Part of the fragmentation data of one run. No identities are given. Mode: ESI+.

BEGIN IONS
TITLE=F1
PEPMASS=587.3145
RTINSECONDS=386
97.031 10
131.089 12
166.090 11
175.149 9
281.204 9
319.218 9
361.233 10
405.139 10
405.304 11
430.074 13
479.416 10
502.330 9
503.276 10
587.313 100
END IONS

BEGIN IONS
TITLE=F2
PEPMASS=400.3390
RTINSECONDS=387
109.103 19
131.039 15
144.101 41
156.059 15
175.109 16
201.168 15
222.232 15
237.185 15
239.233 25
257.246 20
270.875 19
289.160 27
341.267 58
400.339 100
END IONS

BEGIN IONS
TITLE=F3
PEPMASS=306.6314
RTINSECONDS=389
95.087 17
104.107 29
106.053 20
112.990 18
121.102 29
124.076 17
124.998 18
136.932 100
154.941 65
159.117 18
192.957 62
210.967 37
211.964 23
228.974 26
END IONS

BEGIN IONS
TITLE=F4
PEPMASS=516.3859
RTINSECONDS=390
104.106 54
122.056 6
132.102 24
140.071 12
210.963 6
249.107 6
288.857 7
322.383 7
369.418 6
371.220 8
459.329 6
503.333 7
511.753 6
516.388 100
END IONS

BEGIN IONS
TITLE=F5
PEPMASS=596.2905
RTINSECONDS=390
104.108 38
159.119 19
189.984 19
208.000 34
376.903 18
389.312 27
406.846 22
408.272 20
454.314 18
491.246 85
509.265 100
510.265 24
535.278 42
575.074 18
END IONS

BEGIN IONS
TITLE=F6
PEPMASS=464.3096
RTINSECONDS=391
122.076 10
125.002 9
160.990 9
197.204 9
215.085 10
217.086 11
268.130 10
292.299 100
293.302 25
310.311 19
326.908 9
341.169 9
385.205 11
390.274 15
END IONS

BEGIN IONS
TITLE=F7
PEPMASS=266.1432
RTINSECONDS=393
97.027 18
98.983 100
118.025 21
131.003 82
147.031 21
149.017 27
156.036 51
178.066 21
187.011 18
194.131 16
205.938 16
212.147 19
223.995 19
227.023 31
END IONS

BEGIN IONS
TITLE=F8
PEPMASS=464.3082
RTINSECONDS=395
100.076 11
264.926 10
292.296 100
293.301 17
310.305 41
311.315 13
323.102 10
324.871 9
372.899 10
383.866 9
390.274 26
404.169 9
405.314 9
464.308 15
END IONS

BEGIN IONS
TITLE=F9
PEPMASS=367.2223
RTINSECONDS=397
105.069 100
117.072 47
121.104 55
127.079 48
132.096 55
146.095 74
157.101 79
159.111 58
177.079 52
179.150 67
235.151 51
281.140 55
350.246 53
365.199 66
END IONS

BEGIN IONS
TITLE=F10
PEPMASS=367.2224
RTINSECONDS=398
97.102 57
127.074 55
128.063 66
133.101 100
155.081 55
159.108 56
190.964 60
194.067 57
215.163 58
227.070 55
247.144 60
276.061 56
296.118 64
349.267 82
END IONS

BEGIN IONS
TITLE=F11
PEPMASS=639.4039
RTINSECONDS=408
184.072 67
185.075 15
243.159 15
263.122 15
265.189 13
285.915 14
325.205 17
335.218 15
341.201 14
373.187 13
373.238 30
443.151 15
490.045 13
639.399 100
END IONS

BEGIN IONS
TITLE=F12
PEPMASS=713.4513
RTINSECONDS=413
158.964 8
363.213 100
363.289 8
364.215 18
365.222 8
366.223 8
373.238 58
374.236 14
375.251 8
375.294 8
390.988 8
565.820 9
657.312 9
679.336 8
END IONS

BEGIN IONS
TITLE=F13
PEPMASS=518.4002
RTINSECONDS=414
104.107 47
105.111 12
124.074 12
132.097 14
219.096 12
220.113 13
223.126 16
310.166 17
315.156 14
373.257 15
398.901 12
451.489 15
501.317 17
518.403 100
END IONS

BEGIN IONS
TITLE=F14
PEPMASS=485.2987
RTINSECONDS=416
120.966 3
145.997 7
176.994 6
220.034 4
265.111 3
295.316 3
316.164 3
364.974 6
427.252 13
445.268 100
445.854 3
446.271 5
462.234 3
483.287 3
END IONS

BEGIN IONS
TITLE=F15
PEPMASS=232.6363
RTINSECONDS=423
105.072 13
125.134 12
153.026 14
170.962 13
171.030 12
175.087 36
184.091 37
193.033 13
193.097 100
202.104 14
209.086 20
221.131 28
228.076 14
228.958 13
END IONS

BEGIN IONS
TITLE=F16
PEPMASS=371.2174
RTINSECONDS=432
117.070 10
121.104 8
127.074 9
129.071 8
137.094 8
147.099 8
169.096 9
172.091 10
193.126 8
232.167 10
233.096 8
245.114 100
246.114 14
324.341 8
END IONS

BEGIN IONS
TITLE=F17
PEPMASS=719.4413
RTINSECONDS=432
163.077 7
178.220 7
184.074 10
193.084 8
234.112 8
245.114 100
246.118 15
353.208 10
369.206 10
371.183 10
371.219 55
372.224 11
373.228 12
375.255 7
END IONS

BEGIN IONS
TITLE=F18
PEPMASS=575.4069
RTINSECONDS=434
117.088 13
305.247 11
305.964 15
324.893 12
332.887 13
348.133 11
389.319 13
459.252 15
459.286 12
479.232 13
489.314 11
503.654 15
505.183 11
575.410 100
END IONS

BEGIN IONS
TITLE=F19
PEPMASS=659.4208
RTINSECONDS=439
329.207 23
330.214 20
333.108 5
333.163 5
342.903 6
353.208 100
354.212 26
355.212 12
356.426 6
381.142 6
392.875 5
467.142 5
478.854 5
510.286 5
END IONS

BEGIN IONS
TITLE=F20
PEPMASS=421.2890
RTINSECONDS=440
117.069 8
149.139 9
166.090 9
169.094 9
228.136 9
281.193 9
331.190 9
333.214 10
367.192 17
385.269 13
385.322 11
401.212 10
403.282 100
404.281 34
END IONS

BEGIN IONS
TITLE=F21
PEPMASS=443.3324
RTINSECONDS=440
105.069 10
109.108 8
122.059 9
137.092 10
149.129 8
161.007 8
182.096 8
206.126 11
301.165 8
307.229 9
367.222 9
368.200 8
373.269 9
443.333 100
END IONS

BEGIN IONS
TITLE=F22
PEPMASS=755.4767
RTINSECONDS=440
209.131 14
353.208 100
354.213 36
355.203 15
385.267 16
403.280 18
404.286 17
412.259 10
421.288 11
422.299 11
425.269 22
427.321 9
611.770 9
639.283 8
END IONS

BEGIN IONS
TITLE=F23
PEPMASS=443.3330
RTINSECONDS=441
147.121 19
157.100 16
179.145 13
202.995 19
231.161 14
257.130 15
261.141 12
301.131 15
309.177 14
311.988 14
323.195 12
373.203 14
426.215 13
443.335 100
END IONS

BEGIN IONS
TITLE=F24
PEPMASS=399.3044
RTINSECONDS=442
109.106 10
127.110 7
147.114 9
149.051 9
151.158 9
217.103 11
249.157 8
254.847 7
261.147 14
297.176 9
330.061 8
355.874 8
369.254 9
399.308 100
END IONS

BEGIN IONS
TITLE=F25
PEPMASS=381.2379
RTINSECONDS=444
95.089 46
119.089 45
129.068 69
131.083 100
145.101 74
153.124 47
155.014 41
156.084 43
173.129 77
215.166 42
260.170 49
303.267 56
305.276 68
381.239 48
END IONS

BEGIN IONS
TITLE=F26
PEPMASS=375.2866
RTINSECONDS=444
95.089 22
105.070 21
119.089 24
123.080 71
133.100 35
135.077 21
154.024 22
159.114 22
176.109 27
179.143 100
180.148 21
206.161 23
269.870 24
279.195 23
END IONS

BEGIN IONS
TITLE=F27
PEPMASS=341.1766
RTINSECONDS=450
105.001 12
119.016 19
149.134 13
165.020 17
175.042 13
179.037 15
184.038 20
193.098 11
205.056 18
210.053 15
211.064 11
223.063 15
229.073 12
341.178 100
END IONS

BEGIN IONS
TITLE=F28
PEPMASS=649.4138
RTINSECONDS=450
125.058 15
189.090 13
277.123 13
339.202 13
347.196 100
348.197 51
421.994 12
445.122 12
477.366 12
575.319 22
591.343 13
622.378 13
635.333 13
647.501 13
END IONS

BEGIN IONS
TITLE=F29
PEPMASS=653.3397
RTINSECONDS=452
311.169 8
332.170 7
531.328 10
549.326 7
557.300 7
558.296 7
561.275 12
562.313 7
575.310 28
576.315 10
593.322 14
594.321 6
635.327 15
653.345 100
END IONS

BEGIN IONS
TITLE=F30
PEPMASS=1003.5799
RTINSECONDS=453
164.081 11
193.083 4
215.139 5
217.122 5
244.106 5
245.114 50
246.119 9
355.225 16
356.229 6
373.235 100
374.237 20
375.244 5
653.343 12
654.338 5
END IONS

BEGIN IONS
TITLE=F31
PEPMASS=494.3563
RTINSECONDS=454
116.059 15
124.083 11
125.136 11
155.008 13
181.012 11
184.077 12
231.876 13
239.080 13
322.347 100
323.352 13
330.147 12
340.359 20
341.362 15
475.315 12
END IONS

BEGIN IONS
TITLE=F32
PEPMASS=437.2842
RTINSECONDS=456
162.062 7
165.055 6
184.071 7
189.035 8
190.093 6
287.266 7
295.148 10
332.195 22
332.240 8
349.199 39
354.126 7
403.281 100
404.283 36
405.282 7
END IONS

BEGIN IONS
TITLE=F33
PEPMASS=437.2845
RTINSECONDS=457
137.017 7
147.043 9
155.081 6
175.106 13
221.114 19
269.069 6
349.196 29
350.202 7
375.282 8
385.259 7
403.279 100
404.286 42
406.810 6
417.280 7
END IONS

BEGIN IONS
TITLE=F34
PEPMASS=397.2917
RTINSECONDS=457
107.083 25
111.045 44
125.059 100
135.115 33
137.060 54
153.126 25
179.142 62
181.123 55
182.128 53
195.138 31
221.155 25
277.182 28
307.221 76
323.215 24
END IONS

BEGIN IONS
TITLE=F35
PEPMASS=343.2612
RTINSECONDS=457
105.070 70
107.085 46
117.071 39
119.085 28
131.085 100
133.100 74
134.107 19
135.115 25
142.072 31
145.100 23
147.119 28
159.116 66
197.137 26
201.164 30
END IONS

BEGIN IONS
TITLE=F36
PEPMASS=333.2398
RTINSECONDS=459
91.053 27
107.049 100
108.054 18
109.101 17
117.069 24
119.085 45
121.027 33
121.102 21
128.059 25
143.082 35
155.056 18
161.096 29
161.136 20
170.931 18
END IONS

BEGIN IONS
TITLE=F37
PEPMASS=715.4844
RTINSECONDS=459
163.105 8
179.148 8
204.179 9
218.925 9
329.136 8
355.222 100
356.225 26
357.228 13
379.228 11
380.232 11
380.295 9
383.257 12
384.251 15
580.115 8
END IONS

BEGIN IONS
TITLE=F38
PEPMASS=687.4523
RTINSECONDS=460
123.943 5
184.073 7
262.921 4
274.905 5
353.213 4
354.274 5
355.223 100
356.227 28
357.227 10
378.328 6
383.267 4
503.833 4
573.162 4
609.109 4
END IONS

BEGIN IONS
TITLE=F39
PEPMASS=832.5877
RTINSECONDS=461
132.103 10
158.963 10
355.221 11
385.885 11
403.278 11
408.301 10
459.829 10
796.576 11
797.575 14
814.578 100
815.583 26
816.602 19
817.561 10
832.591 93
END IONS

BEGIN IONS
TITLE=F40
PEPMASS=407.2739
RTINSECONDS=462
127.110 6
135.114 8
149.023 11
167.058 8
184.079 11
193.165 6
224.914 8
272.032 6
273.143 7
281.175 20
295.148 29
298.168 6
374.265 6
407.274 100
END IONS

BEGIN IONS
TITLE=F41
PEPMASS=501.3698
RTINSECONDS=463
125.127 23
189.087 19
279.910 18
298.890 18
322.891 15
323.302 15
405.796 16
407.244 15
421.262 20
435.223 16
460.281 20
471.302 17
483.153 15
501.373 100
END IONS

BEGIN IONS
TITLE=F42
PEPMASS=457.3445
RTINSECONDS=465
104.111 13
107.966 22
109.100 13
161.028 12
213.102 14
222.954 13
267.105 15
295.197 17
313.202 13
331.214 47
332.216 13
351.267 15
355.157 13
457.349 100
END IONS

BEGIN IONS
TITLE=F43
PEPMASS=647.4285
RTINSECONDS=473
109.096 8
184.072 8
218.090 9
240.103 8
245.087 8
265.092 8
267.261 8
340.119 8
343.195 100
344.196 27
361.204 27
362.214 13
363.210 8
371.249 9
END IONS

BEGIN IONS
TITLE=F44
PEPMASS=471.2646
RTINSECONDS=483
133.063 14
140.957 15
159.974 13
353.168 18
361.273 13
363.323 13
364.296 22
385.267 100
403.278 61
404.290 24
406.040 15
437.767 15
469.312 26
471.271 13
END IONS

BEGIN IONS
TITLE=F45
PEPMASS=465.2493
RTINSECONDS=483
227.058 17
227.082 17
240.059 15
241.124 17
263.090 15
269.108 15
283.946 16
294.316 15
312.832 14
335.156 15
345.247 14
405.228 14
447.240 100
448.241 41
END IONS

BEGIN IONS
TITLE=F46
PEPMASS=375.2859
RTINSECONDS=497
121.098 14
123.080 35
125.087 15
135.082 16
149.097 13
173.134 15
175.151 16
177.129 21
179.143 100
180.147 27
199.138 16
219.181 14
313.198 41
331.216 22
END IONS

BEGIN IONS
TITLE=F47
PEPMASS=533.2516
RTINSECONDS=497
189.890 14
240.195 18
249.126 22
262.945 21
294.229 16
329.158 19
343.187 15
431.313 17
477.261 15
506.822 16
515.244 100
516.247 22
530.378 16
533.258 77
END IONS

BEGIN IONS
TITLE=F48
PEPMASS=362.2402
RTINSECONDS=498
123.076 33
133.104 27
171.121 18
179.143 24
195.056 22
265.212 18
280.216 20
297.220 18
301.203 16
316.231 18
334.257 20
348.167 20
360.246 17
362.239 100
END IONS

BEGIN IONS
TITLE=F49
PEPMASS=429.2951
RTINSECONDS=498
111.046 14
140.983 13
165.124 13
202.970 11
215.103 16
255.117 14
302.206 11
335.208 14
389.301 21
411.286 100
411.351 10
412.290 40
427.333 45
429.297 12
END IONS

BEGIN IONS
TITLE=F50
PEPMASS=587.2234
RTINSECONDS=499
256.957 7
319.232 5
339.283 5
409.025 5
435.165 5
436.249 5
483.230 6
511.215 14
527.209 10
528.223 7
543.240 12
549.354 6
560.235 8
587.228 100
END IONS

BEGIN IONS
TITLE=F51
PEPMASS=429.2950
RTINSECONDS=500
127.112 11
158.958 11
177.164 11
205.158 11
311.303 11
335.203 13
372.830 11
387.172 12
409.310 12
411.285 100
412.291 60
413.283 12
427.340 15
429.297 43
END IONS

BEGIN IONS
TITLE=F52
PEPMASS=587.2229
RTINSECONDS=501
123.081 6
124.085 6
171.097 6
220.935 6
367.218 6
400.389 6
427.868 6
456.348 6
472.252 6
511.199 9
543.229 13
544.243 6
545.240 7
587.227 100
END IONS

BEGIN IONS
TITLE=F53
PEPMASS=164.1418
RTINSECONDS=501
106.027 14
107.074 11
120.085 10
121.086 12
133.072 11
134.097 55
135.103 100
136.106 20
137.001 10
137.111 13
146.085 10
148.117 16
149.121 15
164.143 22
END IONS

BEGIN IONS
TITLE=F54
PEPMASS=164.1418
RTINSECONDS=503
107.072 12
117.058 23
118.066 15
120.079 26
121.094 23
122.100 13
134.099 26
135.104 100
136.106 24
146.082 12
147.100 13
149.120 12
150.127 10
164.144 28
END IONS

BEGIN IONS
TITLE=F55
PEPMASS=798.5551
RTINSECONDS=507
107.048 6
151.114 6
161.129 5
174.144 5
184.073 100
185.075 14
223.147 5
224.153 5
285.227 10
289.189 6
331.232 15
405.170 5
481.191 6
780.562 9
END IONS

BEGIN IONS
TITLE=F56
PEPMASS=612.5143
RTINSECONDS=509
158.964 11
178.169 13
195.179 10
238.115 10
251.146 14
257.120 11
263.158 12
297.205 45
298.204 11
354.164 11
362.285 12
374.234 13
400.195 11
612.522 100
END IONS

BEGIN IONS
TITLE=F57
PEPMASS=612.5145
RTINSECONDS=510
133.102 18
177.164 27
297.202 42
298.209 20
302.234 21
320.881 21
327.899 18
371.253 18
394.328 19
396.481 18
414.254 18
419.255 18
527.298 17
612.514 100
END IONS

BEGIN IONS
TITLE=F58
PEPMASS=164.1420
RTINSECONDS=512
107.048 9
108.084 10
117.056 15
120.088 15
133.086 12
134.097 78
135.104 100
135.139 11
136.109 36
147.092 14
148.117 28
149.119 29
151.102 9
164.142 32
END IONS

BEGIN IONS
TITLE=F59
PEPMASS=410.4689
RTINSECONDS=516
107.966 9
110.100 7
133.093 7
139.077 8
150.127 8
159.013 8
160.947 7
184.069 6
215.061 7
221.053 8
223.087 7
312.874 6
330.176 6
410.470 100
END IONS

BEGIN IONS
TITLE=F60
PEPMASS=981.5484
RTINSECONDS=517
132.982 74
226.959 79
243.938 79
384.872 100
506.875 71
560.897 78
573.843 69
609.826 83
650.862 67
706.771 79
762.833 98
773.854 78
790.597 97
909.668 74
END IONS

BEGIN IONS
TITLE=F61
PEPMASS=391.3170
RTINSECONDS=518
101.090 7
105.074 6
119.086 6
123.079 15
124.087 6
149.015 6
167.143 7
179.143 100
180.142 13
205.116 6
205.158 6
248.906 8
335.255 6
391.316 13
END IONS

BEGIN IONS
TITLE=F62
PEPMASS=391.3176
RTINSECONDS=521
111.085 24
123.080 100
131.087 17
133.101 17
135.114 22
149.136 18
150.105 19
161.132 25
179.141 26
261.221 22
336.258 19
349.268 25
350.286 20
391.319 19
END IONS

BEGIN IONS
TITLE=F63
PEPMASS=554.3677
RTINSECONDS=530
163.001 19
177.111 16
200.957 15
209.108 12
262.919 12
302.074 12
313.177 16
360.964 13
382.880 13
438.714 12
445.274 14
475.424 13
551.829 19
554.374 100
END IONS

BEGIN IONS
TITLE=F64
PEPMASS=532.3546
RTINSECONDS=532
111.071 12
221.121 9
226.945 14
336.948 6
339.052 9
350.309 8
403.313 9
404.277 11
433.502 11
479.333 7
497.270 11
529.420 8
530.349 12
532.357 100
END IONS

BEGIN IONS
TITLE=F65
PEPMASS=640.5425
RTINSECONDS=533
144.102 13
151.146 17
190.129 15
255.161 17
297.208 40
298.209 24
415.871 17
458.370 13
554.380 17
562.393 15
580.830 14
637.380 17
638.540 41
640.549 100
END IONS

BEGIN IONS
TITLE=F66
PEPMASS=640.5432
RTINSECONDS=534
129.989 10
158.963 11
195.142 8
200.956 11
226.941 7
285.922 9
297.208 33
298.209 11
299.217 8
356.270 8
368.325 8
638.540 10
638.559 12
640.552 100
END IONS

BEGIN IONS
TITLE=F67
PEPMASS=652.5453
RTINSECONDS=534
109.100 21
158.971 21
165.165 16
207.169 32
243.949 19
252.169 19
262.909 19
307.191 18
309.202 32
310.934 17
368.267 21
401.254 17
465.234 16
652.549 100
END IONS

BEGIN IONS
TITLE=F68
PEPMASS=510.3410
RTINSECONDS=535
166.090 10
238.905 8
248.852 9
251.118 11
255.066 8
288.923 9
296.124 11
311.219 9
367.249 9
370.858 8
381.289 8
465.241 9
508.535 10
510.346 100
END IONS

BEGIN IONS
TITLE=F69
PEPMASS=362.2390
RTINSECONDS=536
90.975 15
102.951 14
104.968 14
124.081 16
149.032 13
155.068 18
158.964 21
173.145 13
179.137 13
235.130 15
305.157 14
332.187 14
335.193 16
362.240 100
END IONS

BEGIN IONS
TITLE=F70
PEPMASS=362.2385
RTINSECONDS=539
95.083 13
102.951 12
106.070 13
107.083 11
123.082 17
136.108 13
147.114 12
149.024 17
151.152 15
179.144 100
180.147 11
240.044 16
289.212 13
362.240 71
END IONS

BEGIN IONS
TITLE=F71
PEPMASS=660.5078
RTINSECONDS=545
142.022 14
233.050 15
253.875 14
262.255 52
263.257 13
277.229 13
281.263 13
386.260 21
500.477 77
501.489 38
518.493 100
519.495 47
520.508 17
525.293 13
END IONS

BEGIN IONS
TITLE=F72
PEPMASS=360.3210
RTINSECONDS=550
133.100 100
149.020 78
158.961 100
165.872 94
181.090 86
230.061 78
230.170 55
258.075 86
266.140 59
296.326 98
331.194 90
345.114 98
349.933 75
358.352 65
END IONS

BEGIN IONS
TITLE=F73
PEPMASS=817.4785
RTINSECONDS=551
158.964 66
215.783 64
226.950 95
286.225 67
332.912 59
343.187 68
393.294 100
395.316 71
460.862 72
515.259 91
531.671 71
533.278 61
596.182 69
786.781 63
END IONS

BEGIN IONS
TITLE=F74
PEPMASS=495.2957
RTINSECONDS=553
134.984 6
151.150 7
158.962 7
181.167 7
186.893 8
253.096 6
267.026 5
276.941 8
279.185 6
315.142 8
329.168 6
345.203 7
493.302 6
495.300 100
END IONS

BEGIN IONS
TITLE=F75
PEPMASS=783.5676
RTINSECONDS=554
151.075 4
184.074 7
226.964 3
262.135 4
317.915 3
376.938 3
393.298 100
394.301 29
395.299 7
413.265 58
414.268 23
415.264 7
430.912 4
443.311 3
END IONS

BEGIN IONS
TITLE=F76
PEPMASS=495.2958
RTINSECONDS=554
97.069 6
104.105 5
133.081 6
158.963 10
226.951 9
270.983 6
271.114 5
320.193 6
349.182 6
369.744 5
431.346 5
485.900 6
492.728 5
495.299 100
END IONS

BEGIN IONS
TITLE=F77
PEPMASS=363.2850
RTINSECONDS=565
98.920 45
109.100 39
123.080 42
123.112 40
145.103 45
149.099 41
150.127 41
158.963 100
159.116 45
178.036 44
179.143 52
180.154 39
191.145 42
334.233 38
END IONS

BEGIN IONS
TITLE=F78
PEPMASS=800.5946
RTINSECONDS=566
135.001 23
184.066 22
226.946 34
242.917 29
298.086 27
353.909 22
394.300 22
420.899 24
446.900 27
462.872 26
484.821 23
508.804 27
788.998 26
800.603 100
END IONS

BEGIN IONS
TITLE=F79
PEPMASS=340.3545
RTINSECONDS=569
130.123 11
177.164 12
181.044 10
212.875 14
240.235 8
270.318 7
285.138 10
297.303 10
298.302 9
313.191 12
318.315 11
327.085 11
330.213 10
340.355 100
END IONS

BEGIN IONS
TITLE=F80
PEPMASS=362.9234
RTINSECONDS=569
90.976 37
158.963 100
179.142 59
180.135 23
191.137 30
226.952 63
249.148 29
259.167 23
270.210 23
293.135 25
296.172 27
303.210 21
307.170 27
331.279 23
END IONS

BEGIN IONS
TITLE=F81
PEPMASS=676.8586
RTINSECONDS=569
150.982 11
169.050 14
195.100 10
200.952 100
216.918 11
268.935 10
268.981 13
336.921 16
359.140 11
395.198 13
405.857 11
433.415 11
529.462 11
624.888 11
END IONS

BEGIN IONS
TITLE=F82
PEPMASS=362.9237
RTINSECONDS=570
93.070 22
123.081 23
149.129 23
158.964 45
163.077 23
167.146 23
179.143 100
230.049 22
237.194 26
245.121 25
295.227 26
307.218 41
331.260 23
361.244 36
END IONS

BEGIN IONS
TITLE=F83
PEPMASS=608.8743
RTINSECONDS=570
197.082 14
200.951 100
239.166 13
247.126 12
253.876 13
268.942 15
270.940 15
320.872 19
333.225 14
413.261 14
437.248 14
473.223 14
541.852 19
548.394 14
END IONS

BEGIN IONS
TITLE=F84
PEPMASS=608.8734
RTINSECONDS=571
199.098 15
200.952 100
201.083 17
227.956 16
243.945 15
256.113 15
270.974 16
291.118 17
307.180 16
353.819 18
405.294 15
420.850 15
442.218 16
606.396 15
END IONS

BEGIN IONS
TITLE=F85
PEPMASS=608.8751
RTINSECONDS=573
117.091 16
134.034 14
200.953 100
201.954 20
218.922 17
263.122 19
268.936 18
269.981 17
291.240 15
320.866 17
375.259 19
414.270 16
569.167 15
575.872 17
END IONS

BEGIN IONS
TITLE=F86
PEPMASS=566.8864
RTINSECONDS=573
158.964 51
191.027 16
226.952 100
243.156 17
247.160 19
259.920 20
294.936 17
331.295 18
336.159 15
362.918 16
393.258 15
428.251 14
452.535 15
483.258 15
END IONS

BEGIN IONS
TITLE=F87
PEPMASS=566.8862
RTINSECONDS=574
158.964 71
199.000 14
200.953 9
209.080 10
226.950 100
252.874 16
280.883 9
281.047 11
294.937 27
301.151 13
365.044 11
405.222 9
431.106 13
565.361 16
END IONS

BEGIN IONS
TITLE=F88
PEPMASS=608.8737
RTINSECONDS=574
135.008 11
179.103 13
200.952 100
201.953 17
238.173 12
249.144 15
265.954 17
320.859 12
336.920 28
370.218 13
392.224 14
394.312 13
459.338 13
491.765 14
END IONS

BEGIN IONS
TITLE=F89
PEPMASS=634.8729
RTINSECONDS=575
90.973 19
150.132 17
158.961 32
159.122 17
226.951 100
294.939 14
309.907 16
362.845 19
371.172 15
446.896 16
473.205 16
631.367 15
632.518 16
633.174 15
END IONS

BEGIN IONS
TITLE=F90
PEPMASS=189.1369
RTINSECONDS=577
107.084 13
115.056 14
118.963 12
120.075 13
121.087 14
134.096 100
146.090 15
149.119 73
159.097 11
173.107 13
174.106 13
174.127 28
175.096 12
189.140 15
END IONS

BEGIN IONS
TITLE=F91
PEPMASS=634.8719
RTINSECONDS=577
146.097 14
158.964 14
171.119 14
190.942 17
226.950 100
228.958 13
240.918 19
279.235 14
291.886 17
294.877 15
294.940 31
352.911 15
362.939 21
386.319 16
END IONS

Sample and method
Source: Acropora yongei
Mass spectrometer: maXis
Extract: 70% methanol
Material: coral tissue extract
Method: C18 UPLC, positive ESI, maXis Q-TOF
Study: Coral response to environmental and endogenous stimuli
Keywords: coral, bleaching, growth, ontogeny
